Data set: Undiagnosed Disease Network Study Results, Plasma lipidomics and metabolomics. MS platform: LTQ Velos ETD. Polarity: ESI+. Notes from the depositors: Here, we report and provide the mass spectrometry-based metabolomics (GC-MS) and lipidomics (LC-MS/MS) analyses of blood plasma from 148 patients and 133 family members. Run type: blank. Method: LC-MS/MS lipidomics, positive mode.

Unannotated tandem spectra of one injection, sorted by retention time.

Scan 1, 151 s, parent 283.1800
m/z        I(rel)
=====================
133.0864   100
177.1127   23
195.1237   7
239.1499   7

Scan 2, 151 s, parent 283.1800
m/z        I(rel)
=====================
89.0788    58
123.0970   4
133.0697   99
177.1052   100
195.0835   22
221.1109   11
223.1165   3
237.1246   5
239.1514   17
265.1372   31

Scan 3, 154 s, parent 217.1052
m/z        I(rel)
=====================
128.9318   18
155.0795   26
157.1110   22
157.9681   25
159.1629   34
173.1388   85
175.1264   58
176.0856   60
189.1295   39
199.1514   100

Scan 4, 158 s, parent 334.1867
m/z        I(rel)
=====================
97.0801    27
101.0898   35
113.1053   27
149.1661   21
157.1457   22
169.2094   26
171.0917   28
299.1559   26
316.2482   39
317.2184   100

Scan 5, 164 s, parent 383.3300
m/z        I(rel)
=====================
123.0381   19
137.0010   16
209.0659   10
251.1077   12
253.1087   38
283.1045   10
295.0773   31
309.1454   11
323.1399   23
365.2187   100

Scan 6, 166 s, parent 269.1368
m/z        I(rel)
=====================
123.0639   22
155.0308   7
169.1045   11
181.0856   18
186.9394   26
209.1568   25
211.1491   8
223.1530   13
233.1408   16
251.1660   100

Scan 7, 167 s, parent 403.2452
m/z        I(rel)
=====================
255.0898   20
271.1521   19
273.1400   16
283.2487   43
329.1577   40
343.1485   46
345.1865   18
357.2266   21
385.1921   100
386.1738   95

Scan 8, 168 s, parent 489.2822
m/z        I(rel)
=====================
359.2257   17
401.3871   23
429.2180   29
431.2484   17
445.2240   14
453.2548   15
454.3150   25
471.3574   100
472.2505   72
480.9851   71

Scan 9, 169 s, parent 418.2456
m/z        I(rel)
=====================
275.1839   16
289.2421   19
331.3245   22
359.2581   42
361.2961   14
373.3327   14
383.4485   16
384.3210   17
401.2733   100
402.2217   70

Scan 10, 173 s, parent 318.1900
m/z        I(rel)
=====================
97.1039    13
99.0529    22
101.0297   7
109.0768   8
115.0605   7
157.0384   32
169.0463   11
243.0854   8
283.1479   8
301.0761   100

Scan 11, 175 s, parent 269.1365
m/z        I(rel)
=====================
123.0634   15
169.1021   12
181.1560   10
191.1646   7
209.1069   24
211.0933   7
223.1035   15
233.1917   19
241.2348   7
251.2218   100

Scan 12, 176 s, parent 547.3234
m/z        I(rel)
=====================
417.2499   28
449.1796   20
459.3693   13
487.1277   33
489.2243   19
511.5175   12
512.3945   34
528.6334   49
529.4496   100
530.4175   50

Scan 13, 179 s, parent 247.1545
m/z        I(rel)
=====================
124.1647   22
177.1922   13
187.2100   19
189.1870   19
201.1041   23
203.1063   11
205.2067   19
219.1960   25
229.1318   100
230.2081   14

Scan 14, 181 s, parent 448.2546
m/z        I(rel)
=====================
99.0485    18
115.0854   14
123.0762   16
157.0254   15
169.0576   22
318.2061   28
371.2162   16
413.2184   31
430.4220   25
431.1887   100

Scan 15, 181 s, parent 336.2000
m/z        I(rel)
=====================
97.0648    76
113.0596   57
123.0812   68
157.0862   56
162.9779   43
164.1080   78
204.1409   64
205.8766   53
222.1499   58
318.2122   100

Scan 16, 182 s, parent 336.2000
m/z        I(rel)
=====================
97.1232    12
123.1414   12
137.1286   8
222.2585   10
276.1472   17
291.3069   10
300.3311   18
301.2092   11
318.2340   100
319.2465   60

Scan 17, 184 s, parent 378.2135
m/z        I(rel)
=====================
97.0425    37
99.0700    52
113.1106   38
123.0622   33
141.1421   28
157.0262   52
248.0686   28
343.2295   24
360.0370   63
361.0863   100

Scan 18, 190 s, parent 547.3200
m/z        I(rel)
=====================
417.2406   50
449.2139   20
459.3619   24
465.5663   17
487.3297   24
489.1643   26
512.3485   39
528.6816   54
529.4716   100
530.4182   54

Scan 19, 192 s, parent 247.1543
m/z        I(rel)
=====================
113.0516   31
124.0999   11
131.0482   100
175.1756   6
187.1155   10
189.0826   49
201.2172   12
205.1340   24
219.1621   9
229.1316   53

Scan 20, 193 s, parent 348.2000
m/z        I(rel)
=====================
113.0879   7
123.0249   8
169.0612   7
271.0994   7
285.1856   8
288.0635   5
303.2096   5
313.1995   27
330.2126   36
331.1969   100

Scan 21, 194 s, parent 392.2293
m/z        I(rel)
=====================
97.0857    18
99.0650    26
111.1152   12
113.0482   26
123.1396   11
157.1600   29
329.2154   12
357.2194   37
374.2786   51
375.1520   100

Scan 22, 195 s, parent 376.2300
m/z        I(rel)
=====================
97.1140    13
99.0491    39
113.0272   13
115.0489   8
146.1195   18
147.1178   11
157.0421   52
341.1854   42
358.2635   18
359.1739   100

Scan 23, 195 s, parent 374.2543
m/z        I(rel)
=====================
113.0599   39
146.1179   67
374.2545   100

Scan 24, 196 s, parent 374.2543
m/z        I(rel)
=====================
113.0183   39
146.0798   100
169.0578   6
297.2208   6
302.2761   7
311.2394   4
329.2195   7
339.2134   14
356.3309   10
357.1970   63

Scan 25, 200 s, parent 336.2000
m/z        I(rel)
=====================
97.0646    73
99.0440    49
101.0600   53
113.0600   78
123.0807   80
131.0702   64
293.0108   48
318.1797   57
318.2092   100
318.2501   59

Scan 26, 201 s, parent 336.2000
m/z        I(rel)
=====================
99.1311    12
101.1408   12
115.1011   11
123.0670   9
276.2590   12
290.2315   13
300.3036   9
301.1581   18
318.2128   100
319.2458   36

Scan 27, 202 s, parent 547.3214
m/z        I(rel)
=====================
417.2450   40
449.1060   18
459.3360   25
487.3233   22
489.3939   23
503.2690   19
512.2990   35
528.7208   75
529.5295   100
530.3762   57

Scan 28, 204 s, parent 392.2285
m/z        I(rel)
=====================
97.0587    16
99.0431    25
113.0972   28
115.0373   13
149.0566   12
157.0714   30
329.2175   14
357.2523   37
374.3232   46
375.1768   100

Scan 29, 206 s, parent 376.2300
m/z        I(rel)
=====================
97.0781    15
99.0707    39
113.0710   10
157.0308   49
169.1172   9
299.1133   9
313.1922   8
341.1907   43
358.3493   19
359.2179   100

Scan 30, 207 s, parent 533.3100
m/z        I(rel)
=====================
403.2580   24
445.3651   29
473.2481   41
475.3110   20
498.3333   41
515.3761   100
516.2925   72
522.0620   24
524.7709   67
533.3146   71

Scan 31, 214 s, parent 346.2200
m/z        I(rel)
=====================
113.0399   25
123.1214   4
269.0968   4
271.1283   5
283.1607   8
295.1959   5
301.1405   25
311.2074   8
328.0649   13
329.1472   100

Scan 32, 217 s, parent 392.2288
m/z        I(rel)
=====================
97.0986    20
99.0465    28
113.0847   32
115.1335   17
157.0594   26
280.2172   11
329.2492   12
357.2806   42
374.3744   63
375.2065   100

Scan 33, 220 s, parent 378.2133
m/z        I(rel)
=====================
97.1281    46
99.0255    59
113.0560   27
115.1137   39
123.0495   37
141.1434   40
157.1388   63
343.2824   41
360.1313   100
361.1540   79

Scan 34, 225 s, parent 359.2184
m/z        I(rel)
=====================
175.1883   17
257.0889   19
269.2054   20
271.0336   46
299.3317   23
301.2442   34
313.3292   39
317.1365   29
341.2186   100
342.0928   85

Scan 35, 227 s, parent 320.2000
m/z        I(rel)
=====================
97.0787    5
99.0372    6
113.0891   16
114.0726   7
115.0475   9
157.0892   9
159.1103   8
285.0914   13
302.2996   17
303.2076   100

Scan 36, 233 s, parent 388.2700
m/z        I(rel)
=====================
169.0816   4
311.1911   4
325.2159   6
343.1157   9
353.2764   11
370.4058   12
371.2216   100

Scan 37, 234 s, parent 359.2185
m/z        I(rel)
=====================
179.0632   12
243.1695   11
271.0676   10
299.0966   13
313.2451   23
314.1574   13
317.2506   11
331.0683   12
341.2020   100
342.2000   40

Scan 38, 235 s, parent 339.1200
m/z        I(rel)
=====================
123.0511   8
137.1294   10
195.2310   8
209.0706   17
251.1218   20
279.1191   41
281.2139   14
293.2090   13
303.2048   18
321.1890   100

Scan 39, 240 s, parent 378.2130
m/z        I(rel)
=====================
97.0774    32
99.0353    60
113.0661   28
115.0516   46
123.0631   27
141.1032   30
157.0159   50
360.2803   53
361.1967   100
378.2155   31

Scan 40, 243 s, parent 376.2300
m/z        I(rel)
=====================
97.0354    10
99.0058    34
113.0551   10
123.1005   8
157.0087   47
299.0720   8
331.2291   7
341.1631   30
358.2699   21
359.1712   100

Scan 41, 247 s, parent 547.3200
m/z        I(rel)
=====================
417.2765   36
459.3056   11
471.4484   11
487.4668   17
489.3331   15
501.4293   10
512.3679   22
528.6590   35
529.4774   100
530.3162   61

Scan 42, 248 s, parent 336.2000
m/z        I(rel)
=====================
97.1036    23
101.1120   25
115.0554   20
276.1028   38
277.0971   22
278.2482   18
290.2620   16
301.2987   25
318.2138   100
319.2577   94

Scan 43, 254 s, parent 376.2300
m/z        I(rel)
=====================
97.0612    13
99.0389    41
113.0328   9
114.9970   8
123.1166   10
157.0315   64
169.1290   10
341.1355   47
358.3392   20
359.1489   100

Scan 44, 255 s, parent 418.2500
m/z        I(rel)
=====================
97.0871    7
99.0783    8
111.1390   7
157.1718   10
169.1537   6
341.1497   13
358.1808   7
383.1882   29
400.4862   20
401.2190   100

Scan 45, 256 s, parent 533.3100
m/z        I(rel)
=====================
343.1855   17
403.2100   30
473.3324   46
475.3229   33
497.2928   19
498.2742   43
514.8305   32
515.4534   83
516.3349   100
524.9423   69

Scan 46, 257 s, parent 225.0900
m/z        I(rel)
=====================
105.0336   4
165.0704   22
197.0967   100
225.0918   99

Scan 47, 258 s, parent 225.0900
m/z        I(rel)
=====================
137.1269   4
151.1451   3
153.0874   3
165.0716   35
179.1973   12
183.1541   4
197.1276   100
207.1115   34

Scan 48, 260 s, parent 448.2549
m/z        I(rel)
=====================
113.0515   16
115.0588   16
123.0625   18
157.1339   14
169.1427   25
318.2001   34
371.3037   16
413.2582   33
430.4279   28
431.2520   100

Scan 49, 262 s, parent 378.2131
m/z        I(rel)
=====================
99.0571    41
113.0660   24
115.1352   28
123.1228   20
141.1361   26
157.0908   39
248.1421   28
343.3351   18
360.2983   55
361.2335   100

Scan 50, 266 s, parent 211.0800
m/z        I(rel)
=====================
105.0247   100
133.0050   5
147.1206   15
151.0237   7
153.0638   5
165.1958   6
169.1010   5
175.1873   5
193.1510   46

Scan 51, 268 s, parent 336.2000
m/z        I(rel)
=====================
97.1119    14
113.0534   11
115.1296   17
123.0764   12
222.2183   14
276.2136   10
290.2407   14
301.1777   15
318.2039   100
319.1488   44

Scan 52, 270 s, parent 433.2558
m/z        I(rel)
=====================
97.1232    14
99.0501    14
113.1235   13
123.0877   15
157.0367   15
357.1574   13
399.2632   33
415.3482   14
416.3755   39
417.2337   100

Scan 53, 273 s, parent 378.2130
m/z        I(rel)
=====================
99.0966    56
111.1523   32
113.1393   25
115.1335   46
123.1649   29
141.0312   27
157.0052   51
248.1466   37
360.2368   67
361.1495   100

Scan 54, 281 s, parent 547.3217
m/z        I(rel)
=====================
417.2326   42
459.1046   18
487.1888   32
489.2616   19
501.3493   12
512.3175   22
528.6257   52
529.4250   100
530.3089   71
538.9373   12

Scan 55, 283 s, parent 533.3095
m/z        I(rel)
=====================
403.2541   28
445.2976   18
473.1655   38
475.2192   19
497.2014   18
498.3552   21
514.4341   15
515.3327   100
516.3615   73
524.7886   41

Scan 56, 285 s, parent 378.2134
m/z        I(rel)
=====================
97.0773    47
99.1149    85
113.1132   44
115.1441   60
123.0644   34
157.1120   71
248.1470   33
343.2652   41
360.2650   100
361.1550   90

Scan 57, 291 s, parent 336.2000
m/z        I(rel)
=====================
123.1190   9
165.1596   11
222.1833   12
276.1704   11
278.1164   9
285.2569   11
300.1557   16
301.1668   9
318.1853   100
319.2184   67

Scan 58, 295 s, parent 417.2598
m/z        I(rel)
=====================
97.0781    10
99.0500    12
113.0633   7
123.0680   8
157.0812   15
341.1842   16
373.2920   9
383.1711   25
400.4260   24
401.2333   100

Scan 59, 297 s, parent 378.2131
m/z        I(rel)
=====================
97.1041    37
99.0678    51
113.0766   39
115.0965   63
123.1381   33
157.0665   51
248.2233   36
343.2741   34
360.2634   66
361.1511   100

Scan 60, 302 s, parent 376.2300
m/z        I(rel)
=====================
97.1066    13
99.0563    37
113.0268   12
157.0463   49
169.1668   10
299.1107   8
313.1657   8
341.2482   41
358.3781   21
359.2371   100
